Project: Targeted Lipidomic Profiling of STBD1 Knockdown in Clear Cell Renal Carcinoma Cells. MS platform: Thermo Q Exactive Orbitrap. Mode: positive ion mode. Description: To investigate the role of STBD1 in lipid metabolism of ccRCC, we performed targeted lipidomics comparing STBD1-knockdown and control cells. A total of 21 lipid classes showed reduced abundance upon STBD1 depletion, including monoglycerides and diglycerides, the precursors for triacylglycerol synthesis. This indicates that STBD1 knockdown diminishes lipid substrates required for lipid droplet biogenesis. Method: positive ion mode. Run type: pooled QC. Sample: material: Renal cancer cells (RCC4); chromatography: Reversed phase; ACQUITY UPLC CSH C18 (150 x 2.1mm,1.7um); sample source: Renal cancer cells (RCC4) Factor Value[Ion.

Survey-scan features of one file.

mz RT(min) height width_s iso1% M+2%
411.1800 1.85 2.9e5 9 42 -
569.2302 1.85 2.8e5 11 40 -
867.5982 1.85 2.7e5 6 - -
307.1172 1.85 1.7e5 9 - -
917.2985 1.85 1.5e5 17 - -
671.3387 1.85 1.2e5 9 - -
613.3521 1.85 1.1e5 13 - -
454.2929 1.85 1.1e5 9 - -
527.5351 1.85 1.0e5 6 - -
635.3354 1.85 9.7e4 6 - -
341.3048 1.85 7.7e4 22 - -
636.4786 1.85 6.9e4 16 - -
672.5259 1.85 6.4e4 12 - -
311.2213 1.85 6.2e4 27 - -
237.1846 1.85 6.1e4 35 - -
577.3154 1.85 5.9e4 8 - -
628.4993 1.85 5.6e4 24 - -
1079.7733 1.88 6.6e5 8 53 21
550.3750 1.88 6.1e5 9 - -
426.3576 1.88 4.9e5 9 25 -
468.3896 1.88 3.6e5 9 25 -
270.3152 1.88 3.0e5 9 - -
529.5297 1.88 2.4e5 9 27 -
316.8105 1.88 2.0e5 9 - -
583.3245 1.88 2.0e5 11 30 -
912.3431 1.88 1.7e5 17 33 -
511.3887 1.88 1.5e5 9 - -
421.3521 1.88 1.3e5 9 - -
609.3400 1.88 1.3e5 8 - -
560.3110 1.88 1.1e5 8 - -
432.3686 1.88 1.0e5 5 - -
601.3338 1.88 8.1e4 11 - -
584.4734 1.88 7.2e4 16 - -
223.1689 1.88 7.0e4 30 - -
235.1478 1.88 6.6e4 8 - -
663.4535 1.88 6.0e4 6 - -
270.2142 1.88 5.5e4 38 - -
502.0869 1.88 5.0e4 9 - -
326.3053 1.88 4.6e4 11 - -
548.3720 1.88 4.6e4 19 - -
408.3683 1.88 3.9e4 32 - -
312.3258 1.90 3.5e5 17 22 -
256.2996 1.90 3.4e5 6 - -
242.2839 1.90 3.0e5 8 - -
392.3130 1.90 2.5e5 9 - -
336.3257 1.90 2.3e5 14 37 -
566.3484 1.90 1.6e5 9 - -
527.3869 1.90 1.1e5 9 - -
658.4054 1.90 9.9e4 8 - -
392.2924 1.90 9.8e4 11 - -
934.2768 1.90 8.6e4 11 - -
354.4092 1.90 6.1e4 8 - -
376.3184 1.93 4.9e5 9 - -
636.4232 1.93 3.5e5 11 34 -
410.3239 1.93 2.8e5 8 21 -
377.3257 1.93 2.4e5 12 - -
424.3630 1.93 2.4e5 12 - -
394.3526 1.93 2.3e5 12 20 25
725.2564 1.93 1.8e5 21 39 -
480.4636 1.93 1.4e5 16 - -
407.3356 1.93 8.8e4 11 - -
366.2981 1.93 8.4e4 8 - -
1109.3410 1.93 8.1e4 17 - -
469.3421 1.93 7.8e4 9 - -
918.3017 1.93 7.5e4 17 - -
508.3033 1.96 3.5e5 9 26 -
509.3344 1.96 2.8e5 9 36 -
486.3458 1.96 2.6e5 9 - -
531.3158 1.96 1.9e5 8 - -
676.3127 1.96 1.1e5 9 - -
1110.3445 1.96 9.3e4 12 - -
390.2764 1.96 7.8e4 9 - -
296.3309 1.96 7.8e4 11 - -
747.5651 1.96 6.6e4 8 - -
399.3080 1.96 5.9e4 12 - -
367.2840 1.96 5.9e4 9 - -
368.3520 1.96 4.0e4 6 - -
352.3208 1.98 7.1e5 11 20 -
695.3587 1.98 4.5e5 9 - -
374.3027 1.98 4.1e5 11 26 -
1311.5600 1.98 2.2e5 8 72 36
526.3144 1.98 1.8e5 9 30 -
363.3103 1.98 1.4e5 9 - -
372.3470 1.98 1.4e5 14 38 -
1614.2356 1.98 1.2e5 6 - -
666.4337 1.98 1.2e5 14 33 -
582.3772 1.98 1.1e5 8 - -
380.3368 1.98 8.8e4 12 - -
228.1955 1.98 8.8e4 25 - -
496.4208 1.98 8.3e4 24 - -
540.4470 1.98 6.9e4 16 - -
388.3783 1.98 6.2e4 6 - -
335.2940 1.98 6.1e4 13 - -
226.1797 1.98 6.0e4 30 - -
360.3620 1.98 5.7e4 8 - -
235.2053 1.98 5.3e4 48 - -
622.4076 1.98 4.9e4 11 - -
370.3682 1.98 4.2e4 12 - -
700.3135 2.01 8.7e5 9 35 10
1290.6307 2.01 3.9e5 8 59 32
581.2423 2.01 3.0e5 9 31 -
680.3474 2.01 2.9e5 9 - -
480.3449 2.01 2.5e5 11 26 -
727.2734 2.01 2.0e5 9 - -
1296.0895 2.01 1.8e5 6 - -
344.3519 2.01 1.7e5 9 - -
1318.6620 2.01 1.6e5 6 85 -
620.9346 2.01 1.4e5 8 - -
370.3313 2.01 1.3e5 9 - -
1273.6057 2.01 1.3e5 8 - -
333.2997 2.01 1.2e5 12 - -
672.0496 2.01 1.1e5 6 - -
418.3677 2.01 9.6e4 8 - -
653.2902 2.01 9.0e4 8 - -
678.2639 2.01 6.7e4 8 - -
384.3468 2.01 6.3e4 30 - -
717.2454 2.01 6.1e4 9 - -
300.1444 2.01 5.9e4 38 - -
664.2384 2.01 5.6e4 6 - -
718.0385 2.01 5.4e4 8 - -
665.5001 2.01 5.4e4 16 62 -
263.1638 2.01 3.6e4 16 - -
977.4355 2.03 3.4e5 8 119 -
348.3260 2.03 2.6e5 9 - -
319.2841 2.03 1.7e5 8 - -
637.2614 2.03 1.4e5 8 - -
678.3318 2.03 1.3e5 9 - -
795.2619 2.03 5.2e4 8 - -
502.3741 2.06 2.6e5 9 23 -
692.4157 2.06 1.6e5 10 - -
521.3848 2.06 6.7e4 10 - -
328.3208 2.08 4.7e5 6 19 -
368.3886 2.08 7.7e4 8 - -
566.3822 2.08 7.6e4 15 - -
728.2780 2.08 5.1e4 9 - -
438.2982 2.11 8.4e5 8 21 -
482.3609 2.11 7.4e5 10 25 -
327.3734 2.11 2.0e5 15 20 -
510.3560 2.11 1.0e5 11 30 -
499.3723 2.11 8.0e4 10 - -
429.4416 2.11 6.8e4 8 - -
404.3159 2.11 6.0e4 8 - -
675.3882 2.11 5.9e4 10 - -
380.2773 2.11 4.3e4 10 - -
477.3590 2.14 8.9e4 10 51 -
679.4182 2.14 6.7e4 10 44 -
695.3925 2.14 6.3e4 8 - -
270.2427 2.14 4.9e4 12 - -
694.5220 2.17 6.6e4 15 68 -
556.3987 2.17 4.3e4 10 - -
936.6836 2.17 3.6e4 12 44 -
284.2949 2.19 2.6e5 10 19 -
490.4473 2.19 6.7e4 10 35 -
553.2570 2.19 6.3e4 13 36 -
455.3462 2.19 5.9e4 10 44 -
464.3144 2.22 2.0e5 10 22 -
508.3772 2.22 1.6e5 13 28 -
440.3145 2.22 1.3e5 10 25 -
569.2311 2.22 5.4e4 12 36 -
385.2931 2.22 3.9e4 10 - -
848.6319 2.25 9.1e4 12 44 13
351.3233 2.25 8.6e4 8 - -
892.6578 2.25 4.7e4 12 53 -
446.4208 2.28 5.2e5 10 27 4
468.4034 2.28 1.6e5 10 33 -
355.2830 2.28 7.7e4 13 - -
650.4400 2.31 1.6e5 15 35 13
804.6054 2.31 1.3e5 10 41 13
352.1084 2.31 1.0e5 41 - -
424.3762 2.33 4.2e5 10 28 6
323.3421 2.33 2.6e5 8 20 -
534.4523 2.33 2.5e5 8 36 -
447.2483 2.33 2.0e5 10 27 -
407.2558 2.33 1.6e5 10 22 -
760.5790 2.33 1.4e5 11 55 19
299.2581 2.33 1.3e5 11 21 -
470.3244 2.33 4.3e4 10 - -
463.2225 2.33 4.3e4 10 - -
466.3302 2.33 4.0e4 10 - -
453.2291 2.36 2.0e5 42 - -
439.2134 2.36 1.4e5 36 18 -
358.3494 2.36 6.4e4 8 - -
501.4993 2.36 6.0e4 10 - -
724.5454 2.36 5.1e4 15 - -
338.0927 2.36 4.3e4 41 - -
745.5558 2.36 4.2e4 15 59 -
698.5008 2.36 4.2e4 11 33 -
312.3624 2.39 5.3e5 8 23 -
716.5524 2.39 2.0e5 10 38 9
370.4045 2.39 1.7e5 11 26 -
380.3499 2.39 1.7e5 10 24 -
723.5422 2.39 1.2e5 15 76 -
300.2897 2.39 1.1e5 8 - -
435.3947 2.39 7.4e4 8 29 -
676.4553 2.39 7.2e4 15 41 -
475.3874 2.39 6.2e4 8 - -
307.3107 2.39 4.5e4 10 - -
341.3527 2.42 2.1e5 10 27 -
672.5262 2.42 1.9e5 10 36 -
306.2043 2.42 3.8e4 13 - -
313.3577 2.47 1.7e5 21 22 -
796.5896 2.47 3.8e4 18 92 -
454.2326 2.47 3.7e4 44 - -
355.3684 2.49 8.3e5 10 24 2
408.2933 2.49 5.5e5 8 28 -
628.5001 2.49 1.9e5 10 36 9
490.4595 2.49 1.8e5 10 33 -
430.2754 2.49 1.4e5 8 31 -
427.3034 2.49 1.3e5 10 22 -
321.3265 2.49 9.6e4 10 26 -
418.3892 2.49 5.9e4 8 31 -
470.2153 2.49 4.4e4 8 - -
428.3737 2.52 1.5e5 11 30 -
546.3536 2.52 1.5e5 11 28 -
326.3054 2.52 1.1e5 8 22 -
774.5753 2.52 4.3e4 16 99 -
506.3805 2.52 4.2e4 10 61 -
314.3417 2.55 6.4e5 10 20 3
584.4739 2.55 1.9e5 10 33 7
346.3470 2.55 1.7e5 10 28 -
559.1319 2.55 1.2e5 8 42 37
355.0700 2.55 9.3e4 10 21 17
575.1061 2.55 6.5e4 8 - -
445.1205 2.55 3.8e4 10 - -
371.1014 2.58 8.1e5 11 27 17
376.3187 2.58 5.4e5 11 24 -
554.1767 2.58 4.7e5 11 45 29
354.3368 2.58 3.8e5 11 27 3
336.3261 2.58 2.4e5 11 23 -
392.2927 2.58 1.1e5 10 25 -
223.0635 2.58 9.7e4 11 - -
537.1499 2.58 9.6e4 10 45 34
519.1396 2.58 7.7e4 11 50 30
399.3948 2.58 7.3e4 10 29 -
753.5667 2.58 6.4e4 18 - -
484.3666 2.58 4.5e4 11 38 -
540.4477 2.60 1.5e5 11 35 -
557.5624 2.60 7.7e4 11 35 -
582.2083 2.60 7.0e4 11 49 30
568.1923 2.60 5.9e4 11 43 -
430.3900 2.60 5.5e4 11 - -
398.3743 2.60 5.1e4 11 - -
462.3538 2.60 3.6e4 10 60 -
752.5634 2.63 1.4e5 18 95 -
550.3875 2.63 1.1e5 11 32 -
460.4000 2.63 7.2e4 8 26 -
504.3066 2.63 4.2e4 10 - -
451.3035 2.63 3.9e4 18 - -
482.3247 2.66 4.3e5 10 29 6
374.3631 2.66 3.3e5 10 25 -
369.3842 2.66 1.9e5 10 22 -
477.3194 2.66 6.0e4 11 31 -
399.3085 2.66 4.9e4 8 - -
526.2889 2.66 3.8e4 11 - -
496.4212 2.68 1.4e5 10 27 -
478.4390 2.68 8.9e4 11 31 -
298.3469 2.68 7.9e4 10 22 -
803.5974 2.68 4.9e4 21 92 -
416.3736 2.71 6.4e5 11 26 4
438.3558 2.71 3.6e5 10 26 -
284.3312 2.71 1.1e5 10 17 -
862.6473 2.71 5.7e4 10 50 -
653.8150 2.71 4.0e4 19 - -
394.3295 2.74 2.0e5 8 27 -
408.3951 2.74 8.8e4 10 33 -
818.6210 2.74 6.7e4 11 55 -
473.3036 2.74 5.3e4 8 - -
639.1394 2.74 4.0e4 26 - -
457.3291 2.76 2.7e5 10 28 -
282.2792 2.76 1.4e5 11 20 -
452.3950 2.76 9.3e4 11 25 -
413.4104 2.76 5.3e4 13 - -
781.5844 2.79 1.9e5 18 48 -
774.5944 2.79 8.8e4 11 37 -
855.1330 2.79 3.8e4 18 66 -
654.1493 2.79 3.6e4 21 - -
713.5122 2.82 6.0e5 7 44 11
686.5744 2.82 4.7e5 7 41 8
353.2663 2.82 2.6e5 10 22 -
714.6072 2.82 2.2e5 7 47 14
690.5331 2.82 2.1e5 8 - -
415.2363 2.82 1.9e5 10 25 -
712.5151 2.82 1.6e5 7 - -
707.5028 2.82 1.1e5 7 38 -
313.2737 2.82 1.1e5 13 19 -
685.5779 2.82 1.0e5 7 - -
256.2270 2.82 8.8e4 10 - -
729.4859 2.82 8.6e4 7 50 -
700.5902 2.82 7.8e4 8 43 -
724.5895 2.82 7.7e4 8 38 -
728.6231 2.82 6.2e4 7 45 -
717.5478 2.82 6.0e4 7 - -
709.5402 2.82 5.9e4 8 41 24
678.4723 2.82 4.7e4 10 43 -
391.3418 2.82 4.1e4 10 - -
712.5889 2.82 4.0e4 7 - -
473.1959 2.82 3.9e4 8 - -
331.2843 2.82 3.8e4 8 - -
745.5145 2.82 3.8e4 7 - -
636.4607 2.82 3.8e4 11 - -
323.3422 2.82 3.7e4 10 - -
530.4057 2.85 1.7e5 11 34 -
483.2247 2.85 8.5e4 8 - -
398.3630 2.85 8.0e4 8 - -
520.1713 2.85 5.2e4 11 - -
328.3209 2.85 5.0e4 11 - -
408.3683 2.85 4.1e4 11 - -
371.1013 2.87 2.1e5 10 30 15
782.0859 2.87 2.0e5 18 48 -
730.5680 2.87 1.0e5 10 41 -
383.3996 2.87 6.8e4 8 36 -
368.3159 2.87 6.6e4 10 - -
687.8367 2.87 5.4e4 10 88 -
673.8309 2.87 4.6e4 16 - -
854.6313 2.87 3.9e4 19 - -
673.1620 2.87 3.8e4 20 - -
221.1750 2.90 7.6e5 10 12 -
430.3642 2.90 6.3e5 8 27 3
362.3029 2.90 5.4e5 10 23 -
445.4001 2.90 5.0e5 10 29 6
211.1692 2.90 4.6e5 10 13 -
271.2266 2.90 3.9e5 10 19 -
227.2117 2.90 3.4e5 10 16 -
406.2928 2.90 3.4e5 10 23 -
226.1800 2.90 2.7e5 10 15 -
417.3683 2.90 2.5e5 10 26 -
270.2427 2.90 1.9e5 10 15 -
210.1852 2.90 1.9e5 10 11 -
209.1536 2.90 1.8e5 10 - -
244.1906 2.90 1.5e5 10 15 -
222.1828 2.90 1.5e5 8 17 -
236.1619 2.90 1.1e5 8 - -
487.4473 2.90 1.1e5 8 34 -
473.4317 2.90 1.0e5 8 28 -
459.4158 2.90 9.7e4 10 32 -
220.1671 2.90 9.3e4 11 - -
334.3080 2.90 8.5e4 8 - -
229.1798 2.90 7.8e4 8 - -
444.3799 2.90 7.2e4 8 22 -
208.1696 2.90 6.4e4 10 - -
249.1699 2.90 5.2e4 8 - -
658.4863 2.90 5.1e4 16 83 -
355.0699 2.90 5.0e4 10 - -
206.1515 2.90 4.6e4 13 - -
609.7886 2.90 4.6e4 16 89 -
294.1675 2.90 4.4e4 6 - -
694.4660 2.90 4.4e4 10 - -
347.3157 2.90 3.6e4 8 - -
386.3261 2.90 3.6e4 10 - -
457.4730 2.93 2.2e5 11 35 -
501.4993 2.93 1.8e5 11 41 -
686.5416 2.93 1.1e5 10 34 -
508.3768 2.93 8.6e4 13 33 -
237.1488 2.93 8.4e4 10 - -
266.1520 2.93 5.1e4 10 - -
422.2667 2.93 4.7e4 8 - -
624.4636 2.93 4.4e4 19 100 -
356.3888 2.93 3.7e4 8 - -
460.4000 2.95 6.0e4 10 31 -
883.6526 2.95 4.5e4 21 - -
673.4964 2.95 4.2e4 16 - -
905.6657 2.95 3.8e4 15 85 -
416.3736 2.98 1.3e5 10 - -
642.5159 2.98 8.0e4 10 36 -
438.3559 2.98 7.6e4 8 34 -
832.6181 2.98 4.8e4 20 102 -
627.4587 2.98 4.1e4 11 39 -
632.4146 2.98 3.7e4 8 - -
810.6055 3.01 2.3e5 20 88 -
356.3525 3.01 9.1e4 10 - -
344.2620 3.01 5.0e4 12 28 -
340.3577 3.01 4.1e4 8 - -
521.3458 3.01 3.8e4 13 - -
351.3735 3.01 3.7e4 10 - -
428.4103 3.01 3.7e4 10 - -
643.8111 3.01 3.6e4 23 - -
510.3926 3.04 2.0e5 15 33 7
256.2272 3.04 6.7e4 10 - -
653.2835 3.04 5.8e4 10 39 -
670.3102 3.04 4.0e4 10 46 -
675.2657 3.04 3.7e4 7 29 -
466.3300 3.06 4.7e5 12 27 4
411.3084 3.06 2.5e5 10 25 -
598.4899 3.06 5.7e4 10 - -
488.3127 3.06 4.3e4 12 28 -
510.2940 3.06 4.0e4 10 - -
898.6036 3.09 3.8e4 20 99 -
876.5905 3.12 4.5e4 16 68 -
595.1134 3.12 4.0e4 20 84 -
424.2825 3.15 5.8e5 10 25 -
431.3843 3.15 5.4e5 10 27 4
430.3643 3.15 3.2e5 10 25 -
236.1620 3.15 1.2e5 10 10 -
245.1747 3.15 8.6e4 10 - -
854.5783 3.15 8.3e4 11 31 -
554.4632 3.15 6.5e4 8 20 -
644.1458 3.15 5.5e4 18 - -
266.1521 3.15 5.1e4 10 - -
793.6282 3.15 5.0e4 6 - -
629.1359 3.15 4.4e4 16 - -
